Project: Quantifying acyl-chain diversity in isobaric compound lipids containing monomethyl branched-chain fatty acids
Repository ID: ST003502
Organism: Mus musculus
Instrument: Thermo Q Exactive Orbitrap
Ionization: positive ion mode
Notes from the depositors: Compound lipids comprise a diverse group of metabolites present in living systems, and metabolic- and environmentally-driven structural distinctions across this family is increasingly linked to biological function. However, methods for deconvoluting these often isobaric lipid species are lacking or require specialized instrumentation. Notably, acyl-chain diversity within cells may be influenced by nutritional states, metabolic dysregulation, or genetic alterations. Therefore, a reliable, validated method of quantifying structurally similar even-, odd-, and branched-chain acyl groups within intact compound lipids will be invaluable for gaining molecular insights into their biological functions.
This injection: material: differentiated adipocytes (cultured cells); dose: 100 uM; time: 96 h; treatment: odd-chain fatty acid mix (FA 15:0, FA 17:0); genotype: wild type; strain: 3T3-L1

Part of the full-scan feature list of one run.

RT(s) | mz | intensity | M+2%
175 | 798.568 | 9.2e5 | -
175 | 640.458 | 7.5e5 | -
175 | 616.947 | 6.0e5 | -
175 | 572.747 | 5.6e5 | -
175 | 544.406 | 5.1e5 | -
175 | 519.042 | 4.5e5 | -
175 | 951.669 | 3.4e5 | -
176 | 748.035 | 9.1e5 | -
176 | 646.471 | 5.3e5 | -
176 | 900.636 | 5.2e5 | -
176 | 659.805 | 4.4e5 | -
176 | 538.390 | 3.9e5 | -
176 | 639.462 | 3.2e5 | -
177 | 318.300 | 1.9e6 | -
177 | 674.483 | 9.9e5 | -
177 | 849.601 | 7.0e5 | -
177 | 398.311 | 5.8e5 | -
177 | 536.892 | 3.4e5 | -
177 | 693.827 | 3.2e5 | -
177 | 728.185 | 2.8e5 | -
177 | 437.345 | 9.0e5 | -
177 | 799.069 | 7.3e5 | -
178 | 616.463 | 1.6e6 | -
178 | 274.274 | 1.4e6 | -
178 | 747.533 | 1.3e6 | -
178 | 645.465 | 1.2e6 | -
178 | 696.499 | 1.1e6 | -
178 | 848.770 | 8.1e5 | -
178 | 820.738 | 8.1e5 | -
178 | 822.753 | 7.8e5 | -
178 | 776.553 | 7.7e5 | -
178 | 850.785 | 7.5e5 | -
178 | 572.416 | 7.4e5 | -
178 | 594.432 | 7.3e5 | -
178 | 827.589 | 6.4e5 | -
178 | 565.411 | 5.4e5 | -
178 | 625.782 | 5.3e5 | -
178 | 591.760 | 4.8e5 | -
178 | 876.801 | 4.5e5 | -
178 | 846.754 | 4.4e5 | -
178 | 679.486 | 3.8e5 | -
178 | 557.737 | 3.6e5 | -
178 | 929.657 | 3.5e5 | -
178 | 878.815 | 3.3e5 | -
178 | 422.347 | 3.1e5 | -
178 | 836.770 | 3.0e5 | -
178 | 602.447 | 2.8e5 | -
179 | 304.299 | 1.5e6 | -
179 | 725.521 | 9.6e5 | -
179 | 878.622 | 4.2e5 | -
179 | 354.284 | 4.1e5 | -
179 | 460.269 | 4.0e5 | -
179 | 296.258 | 3.1e5 | -
179 | 415.211 | 2.9e5 | -
179 | 523.715 | 2.8e5 | -
180 | 674.505 | 8.5e5 | -
180 | 623.452 | 7.6e5 | -
180 | 543.397 | 6.3e5 | -
180 | 456.353 | 4.7e5 | -
180 | 442.316 | 4.1e5 | -
180 | 611.441 | 3.6e5 | -
180 | 907.643 | 2.8e5 | -
181 | 674.989 | 6.9e5 | -
181 | 378.321 | 4.6e5 | -
181 | 594.934 | 4.4e5 | -
181 | 857.111 | 3.6e5 | -
181 | 558.071 | 3.4e5 | -
181 | 478.389 | 2.9e5 | -
181 | 704.513 | 2.8e5 | -
182 | 339.154 | 4.7e5 | -
182 | 659.376 | 3.1e5 | -
183 | 412.327 | 4.3e5 | -
183 | 305.303 | 3.3e5 | -
183 | 401.124 | 3.3e5 | -
184 | 288.289 | 1.5e6 | -
184 | 703.507 | 8.4e5 | -
184 | 732.550 | 7.8e5 | -
184 | 334.295 | 7.3e5 | -
184 | 654.421 | 6.9e5 | -
184 | 652.474 | 6.8e5 | -
184 | 432.251 | 4.1e5 | -
184 | 856.610 | 3.9e5 | -
184 | 521.384 | 3.7e5 | -
184 | 572.921 | 3.5e5 | -
184 | 514.395 | 3.2e5 | -
184 | 623.955 | 5.3e5 | -
184 | 805.576 | 5.0e5 | -
184 | 834.596 | 2.8e5 | -
185 | 754.541 | 6.4e5 | -
186 | 601.440 | 5.0e5 | -
186 | 652.975 | 4.8e5 | -
186 | 290.269 | 4.3e5 | -
186 | 681.494 | 4.2e5 | -
186 | 783.563 | 3.6e5 | -
186 | 630.460 | 3.6e5 | -
186 | 733.030 | 3.6e5 | -
186 | 790.589 | 3.4e5 | -
186 | 550.405 | 3.0e5 | -
187 | 338.266 | 2.8e5 | -
204 | 624.411 | 3.2e5 | -
212 | 388.212 | 3.3e5 | -
228 | 760.585 | 3.7e5 | -
228 | 732.554 | 3.5e5 | -
231 | 760.585 | 3.0e5 | -
236 | 399.250 | 5.4e5 | -
236 | 268.175 | 1.1e6 | -
236 | 354.276 | 6.1e5 | -
237 | 312.229 | 3.8e5 | -
237 | 368.292 | 4.9e5 | -
238 | 211.109 | 1.5e6 | -
239 | 280.263 | 3.2e5 | -
247 | 296.258 | 2.8e5 | -
261 | 494.324 | 3.1e6 | -
264 | 495.327 | 8.1e5 | -
290 | 281.295 | 3.2e5 | -
297 | 520.340 | 3.3e5 | -
320 | 331.340 | 5.3e5 | -
322 | 330.336 | 2.5e6 | -
323 | 508.340 | 1.0e6 | -
323 | 298.274 | 6.0e5 | 2
324 | 343.332 | 6.7e5 | -
324 | 280.263 | 6.7e5 | -
324 | 530.288 | 3.8e5 | -
382 | 242.284 | 8.5e5 | -
382 | 413.266 | 8.4e5 | -
382 | 367.176 | 2.9e5 | -
383 | 413.182 | 4.6e5 | -
383 | 345.195 | 1.7e6 | 2
385 | 284.227 | 4.4e5 | -
385 | 551.445 | 4.2e5 | 7
386 | 283.224 | 2.8e6 | -
396 | 346.331 | 8.0e5 | -
410 | 361.365 | 4.6e5 | -
412 | 360.362 | 1.7e6 | -
417 | 522.355 | 1.6e6 | 6
430 | 496.340 | 1.3e6 | -
457 | 220.182 | 1.0e6 | -
460 | 529.399 | 2.8e5 | -
461 | 219.174 | 2.3e6 | -
465 | 272.258 | 7.9e5 | -
474 | 298.347 | 6.4e5 | -
495 | 637.305 | 2.2e6 | 8
495 | 654.331 | 1.4e6 | -
495 | 724.409 | 7.6e5 | -
495 | 738.425 | 7.5e5 | -
495 | 681.342 | 4.0e5 | -
495 | 696.378 | 3.1e5 | -
497 | 710.394 | 3.6e5 | -
497 | 725.412 | 3.5e5 | -
499 | 420.331 | 8.8e5 | 4
499 | 448.363 | 8.3e5 | -
541 | 388.341 | 4.6e5 | -
541 | 332.279 | 1.5e6 | 3
541 | 241.179 | 1.3e6 | 1
541 | 353.208 | 5.0e5 | -
543 | 346.294 | 1.2e6 | -
543 | 362.316 | 5.8e5 | -
544 | 301.237 | 1.3e6 | -
544 | 374.326 | 8.7e5 | -
547 | 359.371 | 2.0e6 | -
549 | 820.737 | 2.8e5 | -
551 | 438.297 | 3.5e5 | 6
556 | 510.355 | 7.3e5 | -
606 | 371.101 | 3.3e5 | 16
626 | 848.769 | 3.5e5 | -
626 | 850.785 | 3.1e5 | -
640 | 374.362 | 2.4e6 | 3
657 | 412.477 | 1.1e6 | -
657 | 848.769 | 3.9e5 | -
657 | 850.784 | 3.3e5 | -
657 | 820.737 | 2.9e5 | -
657 | 822.752 | 2.8e5 | -
662 | 848.769 | 4.4e5 | -
662 | 850.784 | 3.7e5 | -
662 | 822.752 | 3.4e5 | -
662 | 820.737 | 3.1e5 | -
670 | 848.769 | 4.6e5 | -
670 | 820.738 | 4.5e5 | -
670 | 822.752 | 3.8e5 | -
670 | 850.784 | 3.7e5 | 30
673 | 848.769 | 3.5e5 | -
673 | 850.784 | 3.2e5 | -
673 | 820.737 | 3.0e5 | -
673 | 822.752 | 3.0e5 | -
681 | 524.371 | 2.2e6 | -
685 | 382.440 | 7.1e5 | -
700 | 848.770 | 4.8e5 | -
700 | 850.785 | 4.6e5 | -
700 | 822.754 | 4.2e5 | -
700 | 820.739 | 3.7e5 | -
703 | 410.471 | 1.2e6 | -
703 | 848.769 | 9.1e5 | -
703 | 822.753 | 8.3e5 | -
703 | 820.738 | 8.2e5 | -
703 | 850.784 | 7.9e5 | -
703 | 876.801 | 4.2e5 | -
703 | 846.754 | 4.0e5 | -
703 | 818.723 | 3.3e5 | -
703 | 878.815 | 3.1e5 | 23
703 | 836.769 | 2.9e5 | -
